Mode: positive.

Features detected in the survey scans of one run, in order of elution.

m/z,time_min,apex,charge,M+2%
692.681,15.12,1.9e1,-,-
712.664,15.12,1.3e1,-,-
620.604,15.13,5.4e1,-,-
539.518,15.13,3.2e1,-,-
470.471,15.13,2.3e1,-,-
143.064,15.13,2.3e1,-,-
454.425,15.13,2.1e1,-,-
286.901,15.13,1.5e1,-,-
637.645,15.14,2.4e1,-,-
478.430,15.14,2.4e1,-,-
556.455,15.14,1.7e1,-,-
667.652,15.14,1.7e1,-,-
302.892,15.14,1.3e1,-,-
109.513,15.14,8.1e0,-,-
548.505,15.15,6.3e1,-,-
546.487,15.15,4.9e1,1,-
630.579,15.15,3.3e1,-,-
675.637,15.15,1.9e1,-,-
449.365,15.15,1.1e1,-,-
283.223,15.15,9.1e0,-,-
508.472,15.15,6.2e1,-,-
590.549,15.15,5.3e1,-,-
554.539,15.15,5.0e1,-,-
540.534,15.15,4.6e1,-,-
574.526,15.15,4.4e1,-,-
535.487,15.15,3.3e1,-,-
138.975,15.15,3.2e1,-,-
110.016,15.15,2.8e1,-,-
605.583,15.15,2.2e1,-,-
643.556,15.15,1.6e1,-,-
767.575,15.15,8.1e0,-,-
413.285,15.16,3.0e1,-,-
586.521,15.16,2.9e1,-,-
284.908,15.16,2.7e1,-,-
664.651,15.16,2.6e1,-,-
629.581,15.16,1.8e1,-,-
113.512,15.16,1.6e1,-,-
102.504,15.16,1.2e1,-,-
549.510,15.17,3.6e1,-,-
525.507,15.17,3.1e1,-,-
644.601,15.17,3.1e1,-,-
156.981,15.17,1.8e1,-,-
154.967,15.17,1.5e1,-,-
795.554,15.17,1.2e1,-,-
564.543,15.18,6.0e1,-,-
636.626,15.18,4.5e1,-,-
506.460,15.18,4.3e1,-,-
165.989,15.18,4.2e1,-,-
484.482,15.18,3.7e1,-,-
466.419,15.18,2.7e1,-,-
496.474,15.19,5.4e1,-,-
117.957,15.19,2.2e1,-,-
547.495,15.19,1.8e1,-,-
338.334,15.19,1.6e1,-,-
115.962,15.20,5.4e1,-,-
646.607,15.20,4.4e1,-,-
602.548,15.20,3.8e1,-,-
633.608,15.20,2.8e1,-,-
513.503,15.20,2.6e1,-,-
100.952,15.20,2.5e1,-,-
452.414,15.20,2.0e1,-,-
714.654,15.20,1.7e1,-,-
494.461,15.20,4.9e1,-,-
223.983,15.20,4.7e1,-,-
515.337,15.20,3.6e1,-,-
558.495,15.20,3.0e1,-,-
619.570,15.20,2.7e1,-,-
728.698,15.20,1.4e1,-,-
523.490,15.21,3.5e1,-,-
614.547,15.21,3.3e1,-,-
650.633,15.22,5.5e1,-,-
546.493,15.22,5.5e1,-,-
581.565,15.22,3.1e1,-,-
493.441,15.22,2.3e1,-,-
596.588,15.23,4.3e1,-,-
492.448,15.23,3.3e1,-,-
101.007,15.23,2.9e1,-,-
635.620,15.23,2.5e1,-,-
468.438,15.23,2.5e1,-,-
647.610,15.23,2.3e1,-,-
670.617,15.23,2.2e1,-,-
688.659,15.23,2.2e1,-,-
718.686,15.23,1.5e1,-,-
185.986,15.23,1.2e1,-,-
634.608,15.24,5.3e1,-,-
660.619,15.24,4.3e1,-,-
609.613,15.24,2.9e1,-,-
530.452,15.24,1.9e1,-,-
559.481,15.24,1.9e1,-,-
101.966,15.24,1.4e1,-,-
100.009,15.25,6.0e1,-,-
646.620,15.25,4.8e1,-,-
662.648,15.25,3.9e1,-,-
628.567,15.25,3.1e1,1,-
284.902,15.25,2.6e1,-,-
656.603,15.25,2.6e1,-,-
585.512,15.25,1.5e1,-,-
642.576,15.26,3.6e1,-,-
678.677,15.26,3.1e1,-,-
706.707,15.26,1.5e1,-,-
226.949,15.26,1.4e1,-,-
622.610,15.26,6.3e1,1,-
582.576,15.26,5.3e1,-,-
609.596,15.26,3.4e1,-,-
413.280,15.26,2.8e1,-,-
481.433,15.26,1.7e1,-,-
622.597,15.27,5.9e1,-,-
632.601,15.27,5.3e1,-,-
568.567,15.27,4.9e1,-,-
602.554,15.27,4.6e1,-,-
623.628,15.27,2.6e1,-,-
542.553,15.27,2.1e1,-,-
615.534,15.27,1.7e1,-,-
136.018,15.27,1.1e1,-,-
632.590,15.28,5.6e1,-,-
638.627,15.28,4.2e1,-,-
101.505,15.28,3.9e1,-,-
600.532,15.28,3.5e1,-,-
514.524,15.28,2.2e1,-,-
485.468,15.28,1.5e1,-,-
574.522,15.29,5.7e1,-,-
618.584,15.29,5.2e1,-,-
115.963,15.29,5.1e1,-,-
143.067,15.29,2.7e1,-,-
468.447,15.29,2.7e1,-,-
497.487,15.29,2.5e1,-,-
702.679,15.29,2.5e1,-,-
659.601,15.29,2.1e1,-,-
673.638,15.29,1.9e1,-,-
677.659,15.29,1.4e1,-,-
157.079,15.30,5.4e1,-,-
563.520,15.30,4.2e1,-,-
539.519,15.30,3.4e1,-,-
637.631,15.30,3.0e1,-,-
476.396,15.30,1.4e1,-,-
592.568,15.31,6.5e1,-,-
482.460,15.31,5.3e1,1,-
520.476,15.31,4.8e1,-,-
601.529,15.31,2.3e1,-,-
453.772,15.31,2.2e1,-,-
675.649,15.31,1.9e1,-,-
519.451,15.31,1.6e1,-,-
722.625,15.31,1.3e1,-,-
182.958,15.31,6.3e1,-,-
534.490,15.31,6.3e1,1,-
507.258,15.31,3.1e1,-,-
688.641,15.31,2.4e1,-,-
452.424,15.31,1.2e1,-,-
634.619,15.32,5.3e1,-,-
546.487,15.32,5.1e1,-,-
561.510,15.32,3.4e1,-,-
593.262,15.32,1.7e1,-,-
100.958,15.32,1.6e1,-,-
620.592,15.33,6.7e1,-,-
508.471,15.33,5.7e1,-,-
518.457,15.33,2.8e1,-,-
680.687,15.33,2.3e1,-,-
103.955,15.33,2.2e1,-,-
560.119,15.33,1.7e1,-,-
499.496,15.33,1.7e1,-,-
427.295,15.34,5.8e1,-,-
512.510,15.34,5.8e1,-,-
636.618,15.34,5.6e1,-,-
186.976,15.34,5.5e1,-,-
532.478,15.34,4.8e1,-,-
586.523,15.34,4.3e1,-,-
607.581,15.34,3.6e1,-,-
509.481,15.34,3.3e1,-,-
708.722,15.34,2.0e1,-,-
167.983,15.34,1.4e1,-,-
740.693,15.34,1.1e1,-,-
618.579,15.35,6.9e1,-,-
644.602,15.35,3.8e1,-,-
572.500,15.35,3.7e1,-,-
570.573,15.35,2.2e1,-,-
698.635,15.35,1.7e1,-,-
481.439,15.35,1.6e1,-,-
540.531,15.36,6.8e1,-,-
650.641,15.36,5.1e1,-,-
652.653,15.36,3.5e1,-,-
718.681,15.36,2.5e1,-,-
714.673,15.36,1.9e1,-,-
478.433,15.36,1.8e1,-,-
124.965,15.36,1.6e1,-,-
147.946,15.36,1.5e1,-,-
113.959,15.36,1.4e1,-,-
144.981,15.37,6.3e1,-,-
690.661,15.37,3.4e1,-,-
531.454,15.37,2.0e1,-,-
241.874,15.37,1.2e1,-,-
662.642,15.37,4.5e1,-,-
593.575,15.37,3.6e1,-,-
690.677,15.37,2.7e1,-,-
500.503,15.37,2.4e1,-,-
703.666,15.37,1.5e1,-,-
244.886,15.37,1.2e1,-,-
117.956,15.37,1.2e1,-,-
224.984,15.37,1.0e1,-,-
565.539,15.38,4.1e1,-,-
480.443,15.38,3.9e1,-,-
555.551,15.38,3.0e1,-,-
561.500,15.38,2.7e1,-,-
687.646,15.38,1.9e1,-,-
113.515,15.38,1.3e1,-,-
610.610,15.39,5.8e1,-,-
520.479,15.39,5.7e1,-,-
546.498,15.39,5.4e1,-,-
506.462,15.39,5.0e1,-,-
628.565,15.39,4.2e1,-,-
579.560,15.39,4.1e1,-,-
549.501,15.39,3.4e1,-,-
744.724,15.39,1.8e1,-,-
442.437,15.39,1.5e1,-,-
520.472,15.40,5.0e1,-,-
664.657,15.40,4.6e1,-,-
527.518,15.40,3.1e1,-,-
453.766,15.40,2.4e1,-,-
519.457,15.40,1.8e1,-,-
516.452,15.40,1.6e1,-,-
532.468,15.41,4.9e1,-,-
621.595,15.41,4.2e1,-,-
597.591,15.41,2.7e1,-,-
110.013,15.41,1.8e1,-,-
422.349,15.41,1.3e1,-,-
582.575,15.42,6.6e1,-,-
568.559,15.42,6.6e1,-,-
664.639,15.42,5.1e1,-,-
525.505,15.42,3.6e1,-,-
672.636,15.42,3.4e1,-,-
470.468,15.42,3.2e1,-,-
158.958,15.42,2.2e1,-,-
559.487,15.42,1.9e1,-,-
715.690,15.42,1.3e1,-,-
636.618,15.42,5.3e1,-,-
427.289,15.42,4.3e1,-,-
686.629,15.42,3.3e1,-,-
369.284,15.42,2.0e1,-,-
113.511,15.42,1.4e1,-,-
572.513,15.43,4.3e1,-,-
301.130,15.43,1.2e1,-,-
100.007,15.44,5.3e1,-,-
579.551,15.44,4.9e1,-,-
644.603,15.44,4.8e1,-,-
165.986,15.44,3.1e1,-,-
138.975,15.44,2.9e1,-,-
141.949,15.44,2.7e1,-,-
245.874,15.44,2.2e1,-,-
507.462,15.44,2.1e1,-,-
495.464,15.44,1.9e1,-,-
456.449,15.44,1.6e1,-,-
464.415,15.44,1.6e1,-,-
496.474,15.45,6.1e1,-,-
144.978,15.45,5.8e1,-,-
593.577,15.45,4.5e1,-,-
652.653,15.45,4.3e1,-,-
527.512,15.45,2.7e1,-,-
479.427,15.45,1.1e1,-,-
634.611,15.46,6.8e1,-,-
646.615,15.46,5.3e1,-,-
537.513,15.46,4.4e1,-,-
609.607,15.46,3.8e1,-,-
556.563,15.46,2.9e1,-,-
521.482,15.46,2.8e1,-,-
659.610,15.46,2.5e1,-,-
712.667,15.46,1.9e1,-,-
697.619,15.46,1.4e1,-,-
695.685,15.46,1.2e1,-,-
551.526,15.47,5.2e1,-,-
100.954,15.47,2.1e1,-,-
584.481,15.47,2.1e1,-,-
513.502,15.47,2.0e1,-,-
428.297,15.47,1.6e1,-,-
306.889,15.47,1.6e1,-,-
602.554,15.47,6.9e1,-,-
546.487,15.47,5.3e1,-,-
662.640,15.47,5.0e1,1,-
383.272,15.47,4.9e1,-,-
600.534,15.47,4.4e1,-,-
688.656,15.47,4.4e1,-,-
223.981,15.47,4.4e1,-,-
577.543,15.47,4.2e1,-,-
186.977,15.47,3.9e1,-,-
511.488,15.47,3.8e1,-,-
533.481,15.47,2.3e1,-,-
471.315,15.47,2.1e1,-,-
486.492,15.47,1.5e1,-,-
610.603,15.48,6.1e1,-,-
551.517,15.48,5.8e1,-,-
496.484,15.48,5.7e1,-,-
484.474,15.48,4.3e1,-,-
506.459,15.48,4.2e1,-,-
138.972,15.48,3.8e1,-,-
631.582,15.48,2.4e1,-,-
679.700,15.48,1.9e1,-,-
728.702,15.48,1.8e1,-,-
444.435,15.48,1.2e1,-,-
623.613,15.49,3.3e1,-,-
648.629,15.50,6.2e1,-,-
624.618,15.50,5.7e1,-,-
572.504,15.50,4.2e1,-,-
453.774,15.50,2.0e1,-,-
186.146,15.50,1.9e1,-,-
481.454,15.50,1.5e1,-,-
619.432,15.50,1.2e1,-,-
582.576,15.51,5.5e1,-,-
539.524,15.51,4.5e1,-,-
656.602,15.51,3.8e1,1,-
700.649,15.51,3.6e1,-,-
547.487,15.51,3.2e1,-,-
663.427,15.51,1.2e1,-,-
593.563,15.52,4.6e1,-,-
577.526,15.52,4.5e1,-,-
142.985,15.52,3.1e1,-,-
704.680,15.52,2.7e1,-,-
668.598,15.52,2.4e1,-,-
101.962,15.52,1.6e1,-,-
124.964,15.52,1.2e1,-,-
752.671,15.52,1.1e1,-,-
644.591,15.53,4.5e1,-,-
528.532,15.53,3.6e1,-,-
615.549,15.53,3.2e1,-,-
457.322,15.53,2.3e1,-,-
632.598,15.53,6.3e1,-,-
646.607,15.53,5.8e1,-,-
468.447,15.53,3.5e1,-,-
528.523,15.53,3.2e1,-,-
617.564,15.53,3.0e1,-,-
529.555,15.53,1.6e1,-,-
125.968,15.53,1.2e1,-,-
541.541,15.54,3.3e1,-,-
535.487,15.54,3.2e1,-,-
497.473,15.54,2.1e1,-,-
515.525,15.54,1.0e1,-,-
588.533,15.55,6.6e1,-,-
591.558,15.55,4.3e1,-,-
492.446,15.55,3.8e1,-,-
639.652,15.55,3.3e1,-,-
702.657,15.55,3.1e1,-,-
511.497,15.55,3.0e1,-,-
742.674,15.55,1.7e1,-,-
243.884,15.56,4.4e1,-,-
652.661,15.56,4.3e1,-,-
619.586,15.56,3.4e1,-,-
699.621,15.56,1.6e1,-,-
640.539,15.56,1.6e1,-,-
614.549,15.57,5.6e1,-,-
686.642,15.57,3.5e1,-,-
480.446,15.57,3.4e1,-,-
689.656,15.57,2.5e1,-,-
571.494,15.57,2.1e1,-,-
673.633,15.57,1.9e1,-,-
506.453,15.58,4.1e1,-,-
621.597,15.58,4.1e1,-,-
628.554,15.58,3.6e1,-,-
675.640,15.58,3.1e1,-,-
504.445,15.58,2.5e1,-,-
663.641,15.58,2.5e1,-,-
573.493,15.58,2.4e1,-,-
559.465,15.58,1.7e1,-,-
496.475,15.58,5.4e1,-,-
650.629,15.58,5.1e1,-,-
676.660,15.58,4.7e1,-,-
698.645,15.58,3.0e1,-,-
547.487,15.58,2.8e1,-,-
704.689,15.58,2.7e1,1,-
500.490,15.58,2.6e1,-,-
101.505,15.58,2.6e1,-,-
703.660,15.58,2.4e1,-,-
100.955,15.58,1.3e1,-,-
430.902,15.58,1.2e1,-,-
765.456,15.58,1.0e1,-,-
616.563,15.59,6.8e1,-,-
596.599,15.59,6.4e1,1,-
638.646,15.59,6.0e1,-,-
678.654,15.59,3.9e1,-,-
470.470,15.59,2.6e1,-,-
513.505,15.59,2.3e1,-,-
693.677,15.59,2.3e1,-,-
105.951,15.59,1.2e1,-,-
524.795,15.59,9.1e0,-,-
648.622,15.60,6.9e1,-,-
520.472,15.60,6.9e1,1,-
635.615,15.60,4.9e1,-,-
470.459,15.60,3.2e1,-,-
719.708,15.60,1.8e1,-,-
614.555,15.61,5.7e1,-,-
630.575,15.61,5.3e1,-,-
674.641,15.61,5.1e1,-,-
145.954,15.61,4.6e1,-,-
651.640,15.61,3.2e1,-,-
583.596,15.61,3.1e1,-,-
655.578,15.61,1.8e1,-,-
557.574,15.61,1.4e1,-,-
567.553,15.62,6.2e1,-,-
658.604,15.62,4.5e1,-,-
600.538,15.62,4.3e1,-,-
631.583,15.62,3.7e1,-,-
572.503,15.62,3.6e1,-,-
511.485,15.62,3.5e1,-,-
472.468,15.62,1.5e1,-,-
